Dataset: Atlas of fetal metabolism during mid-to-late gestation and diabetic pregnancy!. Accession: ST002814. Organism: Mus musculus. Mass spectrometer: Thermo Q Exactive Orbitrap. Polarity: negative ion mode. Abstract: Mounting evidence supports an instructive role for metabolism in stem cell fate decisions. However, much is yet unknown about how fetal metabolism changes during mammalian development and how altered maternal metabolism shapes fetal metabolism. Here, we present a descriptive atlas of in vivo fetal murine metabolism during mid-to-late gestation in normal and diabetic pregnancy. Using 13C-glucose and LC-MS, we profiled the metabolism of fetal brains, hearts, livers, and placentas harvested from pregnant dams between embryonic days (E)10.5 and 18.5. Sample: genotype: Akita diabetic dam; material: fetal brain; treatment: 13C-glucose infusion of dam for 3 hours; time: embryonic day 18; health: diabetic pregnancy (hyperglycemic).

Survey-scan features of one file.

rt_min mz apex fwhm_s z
4.93 134.081 2.1e4 28 -
4.93 266.062 1.9e4 16 -
4.98 203.066 1.9e5 25 1
4.98 320.160 1.5e5 19 1
4.98 140.985 7.5e4 82 -
4.98 126.903 6.6e4 22 -
4.98 209.022 3.4e4 15 -
4.98 404.166 3.4e4 38 -
4.98 168.040 2.9e4 19 -
4.98 241.037 2.9e4 31 -
4.98 310.128 2.2e4 127 -
4.98 243.086 1.8e4 50 -
4.98 275.008 1.7e4 22 -
4.98 185.055 1.4e4 50 -
5.03 230.102 1.4e5 25 1
5.03 414.168 1.4e5 19 1
5.03 298.955 1.3e5 16 -
5.03 225.054 6.4e4 60 -
5.03 155.044 5.2e4 38 -
5.03 429.152 4.7e4 12 -
5.03 336.077 4.4e4 19 -
5.03 203.112 4.1e4 22 -
5.03 265.056 3.9e4 19 -
5.03 407.170 3.2e4 16 -
5.03 313.070 3.1e4 12 -
5.03 392.124 2.2e4 13 -
5.03 164.953 2.1e4 143 -
5.03 146.972 1.7e4 12 -
5.03 120.037 1.6e4 19 -
5.09 315.037 8.7e4 12 -
5.09 264.087 6.4e4 25 -
5.09 387.116 6.3e4 12 -
5.09 299.006 5.0e4 19 -
5.09 329.064 3.9e4 12 -
5.09 180.032 3.6e4 19 -
5.09 116.049 3.6e4 22 -
5.09 316.115 3.5e4 19 -
5.09 125.989 3.5e4 19 -
5.09 350.108 2.9e4 19 -
5.09 124.953 2.7e4 22 -
5.09 338.072 2.5e4 12 -
5.09 185.020 2.5e4 22 -
5.14 137.034 1.4e5 28 -
5.14 425.108 1.4e5 22 1
5.14 346.089 1.0e5 15 -
5.14 403.110 9.8e4 19 -
5.14 337.079 8.9e4 16 -
5.14 344.074 7.9e4 19 -
5.14 199.017 7.3e4 12 -
5.14 467.116 7.0e4 19 -
5.14 347.017 6.9e4 22 -
5.14 154.049 6.4e4 28 -
5.14 199.054 6.1e4 28 -
5.14 259.129 5.7e4 34 -
5.14 124.974 4.3e4 9 -
5.14 437.167 3.3e4 16 -
5.14 204.079 2.8e4 25 -
5.14 430.146 2.8e4 16 -
5.14 392.077 2.3e4 16 -
5.14 94.991 2.2e4 44 -
5.14 346.079 1.9e4 22 -
5.14 457.154 1.5e4 16 -
5.19 199.112 2.0e5 16 -
5.19 199.046 1.9e5 25 -
5.19 198.963 1.3e5 34 -
5.19 199.063 1.2e5 12 -
5.19 225.033 1.2e5 28 -
5.19 199.024 9.7e4 28 -
5.19 373.052 9.4e4 38 -
5.19 182.987 7.9e4 19 -
5.19 398.996 4.3e4 16 -
5.19 203.051 3.2e4 22 -
5.19 298.962 3.0e4 22 -
5.19 389.020 2.6e4 16 -
5.19 388.966 2.4e4 16 -
5.19 379.991 2.4e4 34 -
5.19 636.194 2.3e4 19 -
5.19 230.985 2.0e4 117 -
5.19 293.113 1.9e4 16 -
5.19 441.081 1.8e4 25 -
5.19 229.070 1.4e4 63 -
5.24 407.066 2.1e5 19 1
5.24 621.107 2.0e5 19 1
5.24 80.973 1.2e5 28 -
5.24 503.054 8.0e4 19 -
5.24 477.058 7.7e4 16 -
5.24 302.014 7.4e4 31 -
5.24 643.089 6.6e4 19 -
5.24 78.957 4.8e4 25 -
5.24 236.992 4.8e4 31 -
5.24 203.029 4.8e4 19 -
5.24 437.037 4.4e4 22 -
5.24 425.077 3.1e4 19 -
5.24 224.036 3.0e4 28 -
5.24 336.085 2.8e4 19 -
5.24 536.127 2.7e4 19 -
5.24 493.020 2.5e4 19 -
5.24 203.114 2.4e4 16 -
5.24 213.077 2.3e4 143 -
5.24 502.057 2.1e4 16 -
5.24 286.990 2.0e4 28 -
5.24 581.030 1.8e4 19 -
5.24 297.013 1.8e4 19 -
5.24 277.014 1.6e4 22 -
5.24 74.992 1.3e4 44 -
5.29 199.068 2.4e5 25 -
5.29 199.047 2.1e5 28 -
5.29 317.017 2.0e5 22 -
5.29 198.961 1.7e5 16 -
5.29 199.108 1.3e5 31 -
5.29 399.050 9.9e4 19 -
5.29 199.050 8.8e4 28 -
5.29 157.024 7.3e4 28 -
5.29 610.167 7.3e4 22 -
5.29 121.049 7.2e4 25 -
5.29 443.045 6.7e4 25 -
5.29 406.071 6.4e4 22 -
5.29 429.048 4.5e4 25 -
5.29 398.052 3.3e4 16 -
5.29 629.092 3.0e4 19 -
5.29 381.066 2.7e4 22 -
5.29 254.994 2.7e4 25 -
5.29 511.040 2.4e4 16 -
5.29 239.016 2.3e4 16 -
5.29 217.015 2.0e4 32 -
5.29 832.192 2.0e4 16 -
5.29 160.023 1.8e4 127 -
5.29 621.210 1.7e4 19 -
5.29 129.999 1.7e4 75 -
5.29 392.054 1.3e4 16 -
5.29 100.002 1.3e4 16 -
5.35 381.029 2.0e5 60 1
5.35 265.008 8.9e4 34 -
5.35 182.896 7.5e4 98 -
5.35 422.142 7.4e4 28 -
5.35 191.048 7.4e4 35 -
5.35 632.149 6.0e4 25 -
5.35 261.011 5.3e4 34 -
5.35 450.978 5.3e4 34 -
5.35 190.947 5.0e4 44 -
5.35 199.059 4.6e4 37 -
5.35 413.045 4.3e4 19 -
5.35 359.074 3.7e4 28 -
5.35 373.100 3.4e4 19 -
5.35 184.989 3.1e4 25 -
5.35 184.952 3.0e4 50 -
5.35 261.005 2.9e4 32 -
5.35 129.012 2.8e4 38 -
5.35 166.077 2.4e4 89 -
5.35 158.027 2.3e4 32 -
5.35 129.022 2.2e4 12 -
5.35 190.984 1.8e4 32 -
5.35 603.012 1.8e4 19 -
5.35 389.014 1.7e4 16 -
5.35 157.060 1.6e4 91 -
5.35 200.002 1.5e4 79 -
5.40 182.936 1.1e5 60 -
5.40 182.954 9.7e4 91 -
5.40 380.987 8.9e4 37 -
5.40 363.104 8.1e4 22 -
5.40 190.990 7.6e4 48 -
5.40 191.009 6.3e4 54 -
5.40 191.011 5.3e4 25 -
5.40 379.014 5.1e4 41 -
5.40 199.074 4.6e4 34 -
5.40 129.002 4.2e4 51 -
5.40 184.932 3.7e4 130 -
5.40 442.121 3.6e4 22 -
5.40 411.029 2.8e4 34 -
5.40 191.007 2.4e4 72 -
5.40 363.071 2.3e4 35 -
5.40 402.105 1.8e4 25 -
5.40 253.216 1.5e4 41 -
5.40 143.011 1.3e4 66 -
5.45 173.055 1.9e5 28 -
5.45 390.078 1.7e5 28 -
5.45 122.974 1.5e5 79 -
5.45 146.080 1.5e5 28 -
5.45 420.126 8.6e4 35 -
5.45 222.097 7.9e4 35 -
5.45 388.079 4.9e4 38 -
5.45 131.022 3.3e4 63 -
5.45 433.192 3.1e4 29 -
5.45 369.059 3.0e4 16 -
5.45 393.115 2.7e4 19 -
5.45 277.023 2.7e4 16 -
5.45 432.105 2.3e4 32 -
5.45 326.982 2.2e4 25 -
5.45 324.992 2.2e4 19 -
5.45 110.034 2.1e4 22 -
5.45 236.059 2.0e4 16 -
5.45 305.000 1.9e4 19 -
5.45 223.027 1.5e4 25 -
5.45 386.180 1.5e4 35 -
5.45 127.038 1.2e4 41 -
5.50 372.969 2.0e5 48 1
5.50 293.996 1.0e5 48 -
5.50 343.052 6.2e4 25 -
5.50 116.083 5.1e4 16 -
5.50 129.034 4.2e4 25 -
